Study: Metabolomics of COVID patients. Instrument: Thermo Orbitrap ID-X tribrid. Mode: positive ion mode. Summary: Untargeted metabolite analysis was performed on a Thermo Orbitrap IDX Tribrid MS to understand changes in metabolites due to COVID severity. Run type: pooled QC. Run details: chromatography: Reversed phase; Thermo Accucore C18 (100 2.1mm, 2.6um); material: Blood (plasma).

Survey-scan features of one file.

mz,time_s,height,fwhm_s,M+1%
90.9479,26,1.8e6,13,-
130.9654,26,1.2e6,2,-
116.9664,26,1.0e6,9,-
84.0447,26,2.7e5,3,-
74.0967,27,3.5e5,4,-
146.9376,28,6.1e5,3,3
148.9758,29,4.5e5,4,-
158.9768,29,2.1e5,16,-
144.9612,29,1.7e5,26,-
107.0494,29,4.7e5,7,-
79.0215,29,3.5e5,4,-
84.0447,29,2.4e5,5,-
149.0234,30,6.4e5,19,-
74.0967,31,3.0e5,3,-
148.9758,32,4.3e5,3,-
107.0494,33,4.2e5,3,-
166.9486,34,1.5e5,11,-
148.9758,34,4.8e5,5,-
122.9386,35,3.8e5,3,-
74.9530,35,3.6e5,3,-
98.9558,35,2.8e5,6,-
120.9432,35,1.0e6,4,-
88.0759,35,3.9e5,17,-
189.9561,35,2.5e5,23,-
107.0494,36,4.2e5,11,-
79.0215,36,3.4e5,7,-
102.9705,37,1.3e6,4,-
116.9664,37,9.9e5,7,-
78.9489,37,1.8e5,20,-
149.9611,38,7.2e5,6,-
122.9386,38,3.8e5,7,-
84.0447,38,2.4e5,4,-
98.9558,38,3.3e5,3,-
89.9401,39,1.6e6,4,-
148.9758,39,4.4e5,2,-
90.9479,40,1.6e6,4,-
149.9611,40,7.0e5,3,-
76.9534,40,4.1e5,6,-
88.9528,41,4.5e5,20,-
98.9558,41,3.2e5,4,-
132.9982,41,4.8e5,2,-
107.0009,42,4.6e5,2,-
99.9353,43,1.9e6,5,-
89.9401,43,1.2e6,3,-
204.9287,43,2.4e5,3,-
184.8851,43,2.4e5,4,-
186.9181,43,1.8e5,4,-
238.8980,43,1.7e5,4,-
174.9915,43,1.0e6,4,-
145.9407,43,8.4e5,4,-
249.9259,43,6.1e5,3,12
177.0072,43,4.3e5,3,-
159.0139,43,3.7e5,3,-
221.9310,43,3.1e5,3,-
219.8980,43,3.1e5,4,-
146.1653,43,2.8e5,5,-
231.9153,43,2.3e5,3,-
265.9035,43,2.2e5,3,-
242.9951,43,2.0e5,2,-
147.0251,43,1.8e5,4,-
144.9922,44,1.4e6,4,-
247.9038,44,3.9e5,4,-
106.9633,44,3.5e5,4,-
151.0088,44,2.5e5,5,-
258.9726,44,1.8e5,3,-
90.9479,44,1.6e6,4,-
69.9832,44,1.4e6,5,-
229.8933,44,1.4e6,3,-
72.9374,44,1.1e6,5,-
133.9991,44,7.4e5,4,-
247.8929,44,6.6e5,4,-
74.9530,44,6.5e5,8,-
120.9810,44,6.5e5,3,-
101.0086,44,6.2e5,3,-
231.9263,44,5.1e5,3,-
275.8878,44,4.8e5,5,-
129.0147,44,4.8e5,4,13
134.9582,44,3.9e5,4,-
92.9498,44,2.7e5,4,-
176.9708,44,2.5e5,5,-
315.8681,44,1.6e5,3,-
230.8902,45,1.9e6,3,-
218.9838,45,1.6e6,3,24
232.9283,45,1.2e6,4,4
146.9376,45,8.4e5,7,-
344.8756,45,8.1e5,3,-
232.9232,45,7.5e5,3,24
328.8982,45,7.3e5,3,9
182.9626,45,6.5e5,3,-
217.9516,45,6.1e5,4,-
248.9007,45,4.2e5,3,-
234.9614,45,3.9e5,4,-
218.9107,45,3.3e5,4,-
184.9602,45,2.2e5,3,-
312.9206,45,2.0e5,3,-
183.9634,45,1.6e5,3,-
220.9436,45,1.6e5,3,-
362.8862,45,2.0e5,2,-
185.1149,45,1.9e5,6,-
346.9087,45,1.8e5,3,-
130.0864,46,4.7e5,5,-
116.0707,46,3.9e5,6,-
396.8855,46,1.8e5,3,-
250.9501,46,1.6e5,3,-
282.9053,47,9.9e5,4,-
147.1129,47,9.1e5,5,7
266.9277,47,8.4e5,4,13
152.9471,47,8.2e5,4,-
350.8925,47,6.9e5,3,6
334.9152,47,6.5e5,3,15
402.9024,47,5.4e5,3,-
418.8798,47,3.9e5,4,-
470.8898,47,2.6e5,3,-
486.8668,47,2.1e5,3,-
318.9377,47,2.0e5,3,-
356.9093,47,1.2e6,4,5
204.9571,47,1.0e6,4,12
133.0972,47,1.8e5,6,-
304.8960,48,2.0e6,4,4
424.8963,48,1.5e6,4,5
408.9193,48,9.3e5,4,14
340.9319,48,7.3e5,4,14
440.8705,48,7.1e5,4,-
492.8838,48,6.0e5,4,-
372.8832,48,5.4e5,4,-
301.1413,48,5.3e5,14,19
317.1152,48,2.3e5,12,-
193.1312,48,1.8e5,7,-
456.8443,48,1.7e5,3,-
309.1254,48,1.6e5,7,-
498.9011,48,1.4e6,3,8
514.8752,48,7.8e5,3,8
462.8616,48,6.3e5,3,7
566.8886,48,4.0e5,3,-
320.8700,48,3.9e5,4,-
476.9067,48,3.2e5,4,-
508.8581,48,3.2e5,4,-
560.8712,48,3.1e5,3,-
326.8870,48,2.9e5,4,-
293.1514,48,2.9e5,7,23
582.8626,48,1.7e5,3,-
313.0361,48,1.6e5,4,-
176.9362,48,1.5e5,4,-
106.9508,49,1.6e6,4,-
310.9130,49,8.3e5,4,-
190.9120,49,8.2e5,4,-
394.8742,49,8.2e5,4,7
294.9391,49,6.4e5,4,-
274.8735,49,3.7e5,5,-
124.9227,49,3.6e5,6,-
530.8491,49,2.2e5,3,-
327.0517,49,1.7e5,10,-
488.8724,49,6.0e5,3,9
504.8463,49,3.8e5,4,-
346.8805,49,2.6e5,4,-
414.8677,49,2.0e5,3,-
398.8905,49,1.7e5,2,-
572.8338,49,1.7e5,2,-
556.8600,49,1.6e5,3,-
255.9781,49,1.6e5,4,-
420.8850,50,1.6e6,4,6
352.8976,50,1.4e6,4,4
436.8589,50,1.2e6,4,7
368.8714,50,1.0e6,8,-
278.8934,50,4.7e5,6,-
384.8455,50,4.0e5,8,-
452.8329,50,3.4e5,8,-
262.9157,50,2.3e5,5,-
454.8302,50,1.7e5,3,-
506.8437,50,1.7e5,3,-
386.8428,50,1.6e5,7,-
250.8680,51,1.4e6,8,-
426.8301,51,1.0e6,7,4
410.8562,51,8.4e5,7,-
412.8533,51,5.8e5,7,-
370.8687,51,3.9e5,7,-
494.8176,51,3.4e5,6,-
294.8674,51,3.4e5,7,-
478.8437,51,3.4e5,6,-
480.8406,51,2.2e5,6,-
470.8120,51,2.2e5,6,-
264.8447,51,9.9e5,8,-
177.0611,51,5.6e5,8,-
155.0791,51,4.3e5,6,-
266.8422,51,3.8e5,8,-
484.7889,51,2.1e5,7,-
193.0350,51,1.8e5,9,-
468.8149,51,1.7e5,6,-
191.0767,52,1.3e6,7,7
116.8910,52,4.1e5,6,-
148.9353,52,1.6e5,7,-
146.1652,52,1.5e5,7,-
222.8680,53,1.9e6,6,-
206.8940,53,1.7e6,6,-
208.8910,53,1.1e6,6,-
98.9200,53,5.8e5,7,-
416.8014,53,5.7e5,6,-
342.8688,53,5.4e5,7,-
402.8245,53,4.0e5,6,-
207.0507,53,3.3e5,7,-
